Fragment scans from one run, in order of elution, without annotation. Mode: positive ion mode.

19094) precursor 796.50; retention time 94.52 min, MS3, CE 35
{(778.63 100) (696.55 23) (375.39 9)}

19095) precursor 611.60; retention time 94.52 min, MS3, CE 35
{(593.24 100) (555.49 85) (537.59 66) (519.48 49) (385.47 40) (457.48 24) (594.31 24) (569.25 24) (565.58 23) (575.61 23) (501.28 21) (263.41 18) (509.39 16) (247.28 13) (439.57 13) (475.65 11) (419.32 9) (431.46 8)}

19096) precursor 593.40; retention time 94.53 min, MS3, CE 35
{(578.31 100) (547.22 81) (548.30 44) (549.35 15) (579.37 11) (304.68 9) (219.21 7) (550.46 5) (533.15 5) (479.16 4)}

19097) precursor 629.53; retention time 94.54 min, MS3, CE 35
{(611.42 100) (441.59 44) (555.69 29) (293.34 26) (531.50 24) (573.70 24) (601.73 14) (477.57 13) (263.33 10) (273.32 7) (210.86 6) (461.28 5)}

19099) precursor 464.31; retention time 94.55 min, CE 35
{(446.31 100) (310.34 30) (292.45 4)}

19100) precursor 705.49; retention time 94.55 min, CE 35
{(353.32 100) (409.38 86) (547.45 43) (605.61 36) (687.92 31) (375.38 18) (687.18 17) (354.45 9) (410.37 8) (640.97 6) (320.21 6) (548.54 6) (542.52 6) (606.34 5) (505.43 5) (537.63 4) (528.70 4) (564.68 4)}

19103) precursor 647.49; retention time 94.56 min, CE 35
{(629.65 100) (611.57 22) (630.69 6) (513.58 6) (531.67 5) (381.52 5) (335.18 4)}

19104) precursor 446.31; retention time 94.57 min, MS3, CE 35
{(292.36 100)}

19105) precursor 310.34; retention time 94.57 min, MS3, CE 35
{(292.26 100) (266.21 70) (172.15 52) (121.03 41) (128.17 34) (209.85 32) (97.02 26) (114.14 21) (94.96 19) (90.90 15) (152.32 12) (182.07 9) (264.47 9)}

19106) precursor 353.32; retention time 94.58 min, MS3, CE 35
{(335.38 100) (195.16 61) (88.37 16)}

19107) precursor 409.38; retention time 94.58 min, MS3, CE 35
{(353.31 100) (138.89 4)}

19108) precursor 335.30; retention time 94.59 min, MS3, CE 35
{(277.26 100) (317.48 31) (217.25 26) (245.31 21) (231.21 14) (223.02 6) (221.08 6) (185.32 5) (164.98 5) (240.93 5) (175.36 5) (173.11 4)}

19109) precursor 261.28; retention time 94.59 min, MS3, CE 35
{(250.68 100) (163.06 47) (212.53 29) (243.30 29) (144.97 29) (231.57 19) (186.91 18) (176.80 18) (128.80 17) (161.04 13) (152.02 7) (173.07 6)}

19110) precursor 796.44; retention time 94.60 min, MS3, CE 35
{(778.62 100) (655.50 45) (707.86 11)}

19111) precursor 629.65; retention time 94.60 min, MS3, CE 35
{(611.65 100) (573.56 23) (519.77 18) (555.45 15) (587.40 15) (609.25 15) (519.04 9) (351.24 7) (513.14 6) (369.27 5) (521.46 5) (243.11 5)}

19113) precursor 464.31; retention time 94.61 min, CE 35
{(446.34 100) (310.34 31)}

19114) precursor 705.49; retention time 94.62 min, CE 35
{(353.29 100) (409.39 50) (687.56 33) (605.22 31) (605.83 11) (606.64 11) (375.48 10) (303.13 7) (686.16 6) (688.62 5) (547.08 5) (265.55 4)}

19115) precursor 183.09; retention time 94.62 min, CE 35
{(164.88 100) (146.93 47) (128.95 13)}

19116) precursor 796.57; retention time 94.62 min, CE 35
{(778.49 100) (765.26 61) (329.34 32) (629.16 25) (735.57 24) (384.06 20) (535.00 19) (283.15 15) (638.29 8) (620.76 6)}

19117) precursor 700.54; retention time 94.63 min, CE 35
{(682.88 100) (664.31 61) (682.08 35) (351.42 32) (541.48 32) (538.41 30) (671.39 30) (655.31 28) (371.23 27) (445.46 26) (485.50 26) (402.81 23) (505.57 21) (673.43 21) (497.54 20) (315.07 20) (352.97 19) (657.61 19)}

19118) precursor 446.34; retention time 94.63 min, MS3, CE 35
{(292.38 100)}

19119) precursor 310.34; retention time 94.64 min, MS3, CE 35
{(292.36 100) (266.48 17) (114.20 16) (241.94 14) (282.41 13) (228.31 13) (124.88 12) (141.21 12) (137.08 10) (97.11 10) (112.07 9) (310.36 9) (135.13 9) (142.19 7) (110.80 5) (108.69 5) (215.31 4)}

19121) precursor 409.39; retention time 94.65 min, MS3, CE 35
{(353.26 100)}

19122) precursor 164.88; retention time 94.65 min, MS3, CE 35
{(147.03 100) (128.81 16)}

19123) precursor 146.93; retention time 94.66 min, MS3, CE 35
{(68.88 100) (128.95 54) (113.31 40)}

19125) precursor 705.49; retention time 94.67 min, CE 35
{(409.34 100) (353.39 95) (605.49 37) (547.45 32) (687.51 27) (375.18 17) (319.23 10) (606.63 7) (688.67 5) (519.12 4) (581.12 4) (548.34 4)}

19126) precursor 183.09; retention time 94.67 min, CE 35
{(165.00 100) (146.85 42) (128.91 12)}

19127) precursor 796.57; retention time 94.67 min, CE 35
{(778.32 100) (481.35 5) (779.01 5) (692.64 4)}

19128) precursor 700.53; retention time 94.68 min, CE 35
{(449.34 100) (650.58 99) (315.38 67) (640.04 64) (408.56 63) (389.63 54) (510.34 48) (551.46 33) (348.25 19) (683.82 14)}

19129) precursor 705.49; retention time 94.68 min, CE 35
{(409.44 100) (353.25 75) (687.56 35) (547.51 31) (605.50 29) (354.33 20) (410.41 18) (606.62 15) (688.51 11) (548.37 9) (319.37 7) (375.32 5) (463.35 4) (376.38 4)}

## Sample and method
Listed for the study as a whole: food metagenome, blank sample
Mass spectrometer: LTQ-FT (Thermo Fisher Scientific)
Sample: food: Pork hum; organism: food metagenome
Title: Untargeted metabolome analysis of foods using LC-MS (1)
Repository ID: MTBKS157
